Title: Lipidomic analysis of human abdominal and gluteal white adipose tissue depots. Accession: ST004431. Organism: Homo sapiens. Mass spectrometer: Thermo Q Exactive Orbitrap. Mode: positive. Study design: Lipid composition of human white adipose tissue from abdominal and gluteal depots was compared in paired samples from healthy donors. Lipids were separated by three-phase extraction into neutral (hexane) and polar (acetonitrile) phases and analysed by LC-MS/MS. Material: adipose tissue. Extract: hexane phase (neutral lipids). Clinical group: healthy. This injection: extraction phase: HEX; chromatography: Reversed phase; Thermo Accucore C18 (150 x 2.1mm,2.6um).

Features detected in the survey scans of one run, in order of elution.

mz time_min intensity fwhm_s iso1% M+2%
605.5517 24.81 6.6e5 16 42 -
633.5821 24.81 6.0e5 16 40 -
935.0087 24.81 4.8e5 13 56 -
1075.8077 24.81 3.8e5 13 74 -
1024.8167 24.81 3.4e5 32 61 -
1006.9372 24.81 3.2e5 13 69 -
680.4820 24.81 3.1e5 579 - -
635.5978 24.81 3.1e5 13 - -
439.3832 24.81 1.6e5 502 - -
425.3658 24.81 1.4e5 494 - -
283.2274 24.86 1.1e5 24 - -
895.8107 24.90 1.2e6 13 60 -
1171.0560 24.90 2.4e5 13 - -
363.2538 24.90 1.3e5 19 - -
995.8404 24.94 7.0e5 16 63 -
357.1478 24.94 4.1e5 227 - -
834.7574 24.94 1.7e5 307 - -
439.1515 24.94 1.5e5 135 - -
651.8682 24.94 1.5e5 114 - -
1005.8844 24.99 9.8e5 16 73 29
1040.9600 24.99 9.2e5 21 76 44
272.2590 24.99 6.7e5 573 - -
702.8653 24.99 2.6e5 167 - -
1045.9156 24.99 2.3e5 13 80 -
619.6036 24.99 2.3e5 24 - -
951.8306 24.99 1.7e5 13 92 -
370.2958 24.99 1.4e5 486 - -
385.1790 24.99 1.4e5 193 - -
307.1907 24.99 1.1e5 27 - -
1069.0285 25.03 7.5e5 16 82 28
1035.8733 25.03 4.2e5 16 80 38
1091.0113 25.03 3.6e5 13 73 -
1185.0773 25.03 3.0e5 46 75 -
958.9227 25.03 1.6e5 16 - -
571.4619 25.08 1.4e5 478 - -
908.9609 25.12 5.5e5 16 69 -
908.9415 25.12 4.3e5 11 - -
579.5364 25.12 2.4e5 21 - -
970.9179 25.17 1.2e6 16 67 -
607.5677 25.17 9.8e5 13 47 -
1159.0600 25.17 6.8e5 21 86 35
394.3536 25.17 4.6e5 660 - -
1164.0149 25.17 3.8e5 19 59 -
975.8738 25.17 3.5e5 11 66 -
390.3222 25.17 1.1e5 32 - -
1043.0138 25.21 9.8e5 13 76 25
864.8406 25.21 5.7e5 16 77 -
969.8272 25.21 5.0e5 19 63 -
1064.9955 25.21 4.1e5 13 74 -
869.7957 25.21 2.9e5 13 61 -
277.1289 25.21 2.4e5 518 - -
770.8524 25.21 1.9e5 109 - -
388.3432 25.21 1.7e5 502 - -
273.2623 25.21 1.4e5 19 - -
319.2849 25.21 1.3e5 24 - -
371.1634 25.26 3.2e5 224 - -
384.2085 25.26 2.8e5 173 - -
593.5867 25.26 1.9e5 24 - -
336.3114 25.30 1.4e5 27 - -
920.8630 25.34 1.1e6 16 63 -
925.8185 25.34 2.6e5 16 - -
1017.9563 25.39 1.1e6 19 34 -
1028.9588 25.39 6.2e5 38 75 -
1061.8689 25.39 5.0e5 16 66 -
1133.0446 25.39 4.7e5 21 75 -
932.9034 25.39 3.5e5 30 71 -
584.5263 25.39 3.2e5 581 39 -
556.4430 25.39 3.2e5 581 - -
990.0153 25.39 2.7e5 11 - -
1137.9973 25.39 2.6e5 19 77 -
689.6456 25.39 2.0e5 19 - -
760.2223 25.39 1.4e5 468 - -
270.2798 25.39 1.1e5 38 - -
651.3364 25.39 1.1e5 30 - -
998.9475 25.44 2.2e5 16 - -
343.1321 25.44 2.1e5 224 - -
604.5390 25.44 1.4e5 16 - -
431.9185 25.44 1.3e5 88 - -
977.8876 25.48 1.2e6 16 73 -
709.8265 25.48 1.3e5 93 - -
949.8578 25.52 4.9e5 22 - -
903.7483 25.52 1.2e5 334 - -
500.3959 25.52 1.1e5 16 - -
383.2050 25.57 1.3e6 181 - -
871.8100 25.57 1.0e6 16 63 -
927.8368 25.57 1.0e6 40 69 29
437.3469 25.57 1.6e5 190 - -
870.7588 25.57 1.2e5 193 - -
364.3429 25.57 1.2e5 22 - -
493.1228 25.57 1.1e5 24 - -
452.3230 25.62 7.9e5 642 - -
1035.8559 25.62 4.4e5 11 63 -
906.8881 25.62 3.7e5 16 71 -
911.8427 25.62 1.8e5 11 - -
892.8351 25.62 1.6e5 150 - -
904.7568 25.62 1.1e5 19 - -
257.1000 25.62 1.1e5 35 - -
605.5522 25.66 1.4e5 16 - -
299.2225 25.71 1.1e5 19 - -
918.8880 25.75 8.2e5 16 67 -
358.2017 25.75 1.4e5 106 - -
888.7674 25.75 9.9e4 27 - -
1042.9764 25.79 1.5e6 22 76 30
1047.9319 25.79 5.3e5 19 71 -
436.3432 25.79 5.2e5 265 - -
923.8427 25.79 4.4e5 16 63 -
1023.8744 25.79 3.1e5 16 - -
1068.9915 25.79 2.0e5 16 84 -
1033.9139 25.79 1.7e5 35 - -
452.2352 25.79 1.0e5 63 - -
951.8741 25.84 1.7e6 25 65 23
948.9289 25.84 6.9e5 22 22 -
1187.0933 25.98 1.2e5 11 - -
957.8278 26.02 3.9e5 25 70 -
997.8587 26.02 3.0e5 14 75 -
772.2754 26.02 1.5e5 444 - -
1149.0923 26.02 1.3e5 27 89 -
895.7158 26.07 1.1e5 41 - -
879.7440 26.11 8.6e5 401 - -
909.7895 26.11 6.4e5 369 55 -
905.7615 26.11 4.7e5 452 - -
884.7774 26.11 3.7e5 291 - -
827.7116 26.11 3.5e5 350 60 -
877.7290 26.11 2.0e5 436 - -
1123.0759 26.11 1.9e5 19 - -
897.7310 26.11 1.9e5 446 59 -
527.4359 26.11 1.5e5 486 - -
860.7728 26.11 1.3e5 244 - -
255.1963 26.11 1.1e5 41 - -
651.3370 26.11 9.8e4 36 - -
459.3037 26.11 9.6e4 19 - -
882.7623 26.16 9.1e5 393 - -
1037.8901 26.16 6.9e5 17 72 34
853.7278 26.16 6.5e5 361 55 -
1045.9885 26.16 2.0e5 36 - -
948.8930 26.16 1.9e5 16 - -
1161.0783 26.16 1.3e5 17 - -
852.7174 26.16 1.1e5 281 - -
493.1235 26.16 1.1e5 52 - -
604.5395 26.16 9.9e4 41 - -
628.4997 26.21 9.7e4 27 - -
631.8110 26.21 9.0e4 27 - -
1000.9680 26.25 2.1e5 11 - -
337.2358 26.25 8.7e4 36 - -
750.7952 26.30 1.1e5 77 - -
950.9135 26.34 9.1e5 41 68 21
894.8884 26.34 5.4e5 16 61 -
899.8432 26.34 4.2e5 16 58 -
955.8691 26.34 3.5e5 41 65 -
442.3714 26.34 9.5e4 16 - -
1011.8747 26.44 8.8e5 16 63 31
934.9197 26.44 2.2e5 11 - -
364.3428 26.44 1.3e5 381 - -
888.7685 26.44 1.0e5 27 - -
819.7305 26.44 9.4e4 30 - -
865.7712 26.44 9.0e4 14 - -
285.2989 26.44 8.3e4 25 - -
802.6988 26.48 1.1e5 25 - -
388.2553 26.48 8.7e4 60 - -
1030.9767 26.53 1.0e6 17 73 28
1035.9321 26.53 4.0e5 14 63 -
424.2038 26.53 1.1e5 41 - -
257.1001 26.53 1.1e5 378 - -
1056.9926 26.57 2.1e5 17 76 -
947.9233 26.57 1.9e5 11 - -
951.8746 26.57 1.9e5 11 - -
341.2332 26.57 9.8e4 14 - -
282.2801 26.57 8.1e4 17 - -
974.9510 26.62 8.8e5 19 67 23
979.9057 26.62 4.8e5 19 78 -
301.9010 26.67 1.2e5 409 - -
684.8048 26.67 9.7e4 47 - -
969.8852 26.71 1.1e6 22 62 24
1177.1246 26.71 1.2e5 11 - -
1009.9162 26.76 8.0e5 14 76 29
855.8324 26.76 4.8e5 16 60 -
698.2566 26.76 3.7e5 518 - -
273.2624 26.76 1.3e5 427 - -
948.9344 26.80 1.3e6 14 77 24
953.8895 26.80 7.4e5 14 68 -
1151.1075 26.80 3.2e5 16 88 -
868.8519 26.80 2.0e5 16 - -
1173.0900 26.80 1.6e5 11 - -
740.6780 26.80 1.1e5 152 - -
773.2763 26.80 9.7e4 52 - -
439.8731 26.80 9.4e4 69 - -
284.9941 26.80 8.3e4 30 - -
831.7344 26.80 8.3e4 14 - -
1049.9476 26.85 1.1e6 13 74 28
469.3941 26.85 1.1e5 438 - -
299.2223 26.85 1.1e5 331 - -
926.8183 26.85 9.2e4 46 - -
663.4552 26.89 7.9e5 573 51 15
1071.0077 26.89 5.0e5 16 64 35
610.1858 26.89 3.6e5 521 - -
647.4605 26.89 2.4e5 497 46 -
1125.0920 26.89 2.3e5 13 93 -
1075.9634 26.89 1.8e5 27 - -
700.2559 26.89 1.7e5 542 - -
537.5373 26.89 1.4e5 364 - -
